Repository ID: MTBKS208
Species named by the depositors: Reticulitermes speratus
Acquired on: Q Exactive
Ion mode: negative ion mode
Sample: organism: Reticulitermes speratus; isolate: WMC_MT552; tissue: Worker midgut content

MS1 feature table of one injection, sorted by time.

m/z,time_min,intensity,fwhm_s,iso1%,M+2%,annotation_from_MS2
294.9466,5.47,1.4e5,460,-,-,
224.9649,5.47,5.2e4,153,-,-,
256.9551,5.50,1.5e6,1004,-,-,
505.8003,5.53,5.1e4,44,-,-,
336.9306,5.75,5.1e4,90,-,-,
328.8849,6.05,4.5e4,81,-,-,
258.9593,6.05,4.4e4,218,-,-,
265.1479,6.08,2.5e6,10,13,4,
333.1354,6.08,2.0e5,10,-,-,
411.0777,6.08,7.3e4,8,-,-,
350.1254,6.08,6.3e4,10,-,-,
275.8795,6.12,4.2e4,64,-,-,
297.1529,6.21,3.1e5,20,-,-,
258.9519,6.25,7.2e4,365,-,-,
336.8585,6.34,2.2e5,11,-,-,
346.8898,6.34,1.5e5,237,-,-,
466.8164,6.34,7.6e4,13,-,-,
521.7734,6.34,6.9e4,12,-,-,
534.8038,6.34,5.9e4,11,-,-,
298.1564,6.34,5.6e4,21,-,-,
386.8417,6.34,5.1e4,9,-,-,
482.7895,6.34,4.8e4,8,-,-,
257.9594,6.44,4.3e4,86,-,-,
297.1529,6.64,2.5e5,11,-,-,
534.8037,6.64,4.7e4,9,-,-,
309.1742,7.73,2.4e5,11,19,-,
311.1687,7.99,1.2e6,23,20,5,
379.1559,7.99,1.2e5,23,21,-,
353.2003,8.54,9.5e4,9,-,-,
379.1559,8.54,5.5e4,13,-,-,
311.1688,8.57,7.2e5,9,18,4,
407.8616,8.61,4.9e4,195,-,-,
619.2881,8.91,5.1e4,12,-,-,
595.2888,8.98,9.1e4,11,25,-,
421.2265,9.24,5.4e4,9,-,-,
254.9757,9.39,5.6e4,745,-,-,
306.9375,9.88,1.5e5,1781,-,-,
325.1842,10.00,1.5e6,18,19,3,
393.1716,10.00,1.5e5,13,18,-,
471.1142,10.00,5.7e4,10,-,-,
293.1794,10.04,8.7e5,9,14,4,
361.1666,10.04,6.4e4,11,-,-,
666.0594,10.12,1.4e5,9,48,-,
308.9354,10.34,6.9e4,876,-,-,
324.9425,10.39,4.7e4,415,-,-,
297.2434,10.42,8.4e4,268,-,-,
307.8560,10.57,2.9e5,217,-,-,
336.8586,10.57,2.2e5,10,-,-,
388.8738,10.57,1.1e5,477,-,-,
521.7732,10.57,5.7e4,12,-,-,
534.8041,10.57,4.6e4,19,-,-,
326.8300,10.57,4.6e4,13,-,-,
482.7897,10.57,4.5e4,15,-,-,
320.8862,10.60,3.1e5,701,6,-,
258.9161,10.60,1.3e5,592,-,-,
472.8341,10.60,9.7e4,13,-,-,
540.8208,10.60,4.4e4,15,-,-,
408.8603,10.60,4.3e4,10,-,-,
666.0597,10.64,1.6e5,8,53,-,
325.1843,10.67,7.8e5,10,18,3,
393.1717,10.67,6.3e4,10,-,-,
433.1615,10.77,5.0e4,22,-,-,
666.0596,10.88,1.0e5,10,-,-,
476.2777,11.17,8.2e4,12,-,-,
313.0542,11.40,7.4e4,1312,-,-,
792.8973,11.63,6.1e4,38,-,-,
698.9108,11.66,9.3e4,42,-,-,
597.3041,11.70,8.2e4,12,44,-,
407.2914,11.72,2.0e5,8,25,-,
431.2911,11.77,2.8e5,10,28,-,
349.2053,11.90,1.9e5,11,27,-,
337.2055,11.96,1.1e5,11,-,-,
528.2724,11.99,9.4e4,9,36,-,
466.8159,12.02,6.7e4,11,-,-,
404.8464,12.02,4.9e4,38,-,-,
456.8615,12.05,8.0e4,502,-,-,
660.7089,12.08,9.1e4,9,-,-,
469.7804,12.08,8.6e4,10,-,-,
500.7835,12.08,7.4e4,15,-,-,
339.1996,12.11,1.2e6,12,20,5,
407.1870,12.11,1.1e5,12,26,-,
572.2597,12.22,6.5e4,11,-,-,
504.2727,12.25,4.1e5,10,28,-,
597.3041,12.55,5.4e4,15,-,-,
540.3301,12.63,5.8e4,14,-,-,
381.2317,12.81,4.7e4,9,-,-,
407.1869,12.83,5.5e4,10,-,-,
339.1997,12.87,4.7e5,10,24,5,
257.9594,12.87,4.3e4,33,-,-,
383.2915,13.03,7.8e4,10,-,-,
451.2787,13.59,6.6e4,11,-,-,
383.2915,13.61,4.3e5,11,24,-,
566.3458,13.64,2.8e5,13,26,-,C26H52NO7P [M+HCOO]-
433.3066,13.81,4.5e4,10,-,-,
271.0074,13.93,5.6e4,1249,-,-,
478.2934,14.14,3.8e5,12,34,7,LPE 18:1; C23H46NO7P [M-H]-
546.2811,14.14,6.5e4,11,-,-,
321.2104,14.44,1.4e5,10,24,-,
566.3460,14.55,9.4e4,18,37,-,
409.3069,14.70,1.8e6,12,25,4,
477.2940,14.70,2.2e5,12,-,-,
539.2644,14.70,7.0e4,12,-,-,
493.2683,14.70,6.2e4,10,-,-,
545.2813,14.70,4.4e4,9,-,-,
555.2367,14.74,4.9e4,10,-,-,
543.2863,14.74,4.5e4,14,-,-,
397.3069,14.84,4.7e4,13,-,-,
473.2820,14.87,5.7e4,10,-,-,
478.2934,14.99,2.4e5,12,26,-,
506.2879,15.16,5.2e5,10,25,4,
574.2755,15.16,7.3e4,10,27,-,
409.3069,15.42,3.6e5,10,21,4,
477.2941,15.42,4.8e4,9,-,-,
443.8308,15.83,4.7e4,40,-,-,
397.3069,15.93,7.5e4,11,24,-,
462.8792,16.18,4.2e4,19,-,-,
489.2771,16.77,8.1e4,10,43,-,
497.3956,17.11,1.8e5,11,28,-,
423.3229,17.24,5.9e4,12,-,-,
720.4457,17.62,4.8e4,45,-,-,
585.3405,17.74,4.4e4,15,-,-,
523.3480,17.86,5.4e4,9,41,-,
479.1667,18.02,4.4e4,129,-,-,
411.3227,18.17,1.5e5,12,25,-,
664.4196,18.17,5.0e4,39,-,-,
632.3931,18.32,7.7e4,51,-,-,
366.9044,18.39,5.0e4,7,-,-,
500.2075,18.57,5.5e4,11,-,-,
480.3093,18.57,4.9e4,13,-,-,
452.3744,19.25,1.4e5,12,30,-,
387.8754,19.96,7.8e4,1220,-,-,
336.8586,20.25,9.1e4,7,-,-,
472.8343,20.25,7.1e4,47,-,-,
540.8221,20.25,4.6e4,23,-,-,
299.2591,20.99,4.3e4,14,-,-,
384.1608,21.43,1.3e5,9,20,-,
467.1890,21.43,4.9e4,11,-,-,
634.4091,21.46,4.6e4,26,47,-,
469.7804,21.54,5.3e4,8,-,-,
366.9054,21.54,4.9e4,19,-,-,
490.3299,21.70,5.5e4,14,32,-,
410.1763,22.15,7.7e4,9,24,-,
493.2050,22.18,5.9e4,12,-,-,
416.8465,22.24,5.9e4,7,-,-,
366.9052,22.24,5.4e4,11,-,-,
372.9016,22.30,6.9e4,615,-,-,
929.3583,22.33,2.1e5,13,56,22,
946.3484,22.33,8.9e4,13,53,-,
919.3293,22.33,5.6e4,13,77,-,
465.3039,22.59,8.4e4,13,31,-,
366.9053,23.01,5.0e4,9,-,-,
309.8564,23.01,4.8e4,7,-,-,
595.4802,23.07,5.5e4,15,32,-,
336.8586,23.07,5.1e4,7,-,-,
286.9699,23.21,4.3e4,67,-,-,
310.9313,24.40,1.1e5,1155,-,-,
553.4581,24.55,2.7e5,10,29,-,
543.4295,24.58,5.4e4,12,34,-,
304.9142,24.61,2.1e5,1558,-,-,
440.8885,24.71,5.5e4,208,-,-,
495.2206,25.65,6.3e4,11,-,-,
494.4207,25.65,5.6e4,10,28,-,
412.1921,25.68,7.1e4,14,36,-,
591.1195,25.68,4.8e4,12,-,-,
379.9359,25.68,4.4e4,148,-,-,
235.9256,25.77,2.7e6,8,4,2,
249.9778,25.77,2.6e6,8,7,2,
352.8534,25.77,1.2e6,8,8,-,
231.9314,25.77,5.0e5,10,-,-,
348.8589,25.77,3.4e5,8,-,-,
366.9051,25.77,3.0e5,8,21,-,
500.7839,25.77,2.9e5,12,-,-,
420.8408,25.77,2.7e5,12,13,-,
469.7804,25.77,2.5e5,8,-,-,
239.9490,25.77,2.1e5,8,-,-,
239.9028,25.77,2.0e5,1542,-,-,
225.8969,25.77,1.9e5,8,-,-,
660.7086,25.77,1.7e5,10,-,-,
247.9828,25.77,1.7e5,8,-,-,
285.9086,25.77,1.6e5,69,-,-,
436.8146,25.77,1.5e5,8,16,-,
416.8463,25.77,1.5e5,8,-,-,
350.8579,25.77,1.4e5,8,-,-,
233.9308,25.77,1.4e5,8,-,-,
299.9186,25.77,1.2e5,14,-,-,
356.8305,25.77,1.1e5,12,-,-,
557.8329,25.77,1.1e5,14,-,-,
221.9463,25.77,1.0e5,8,-,-,
309.8560,25.77,9.7e4,12,-,-,
252.9161,25.77,8.4e4,8,-,-,
361.8895,25.77,8.3e4,12,-,-,
482.8111,25.77,8.3e4,12,-,-,
761.5053,25.77,7.3e4,10,51,-,
432.8200,25.77,7.2e4,8,-,-,
227.8939,25.77,7.1e4,8,-,-,
424.8178,25.77,6.8e4,18,-,-,
232.9309,25.77,6.1e4,10,-,-,
241.9462,25.77,5.9e4,8,-,-,
266.9683,25.77,5.9e4,10,-,-,
264.0301,25.77,5.8e4,10,-,-,
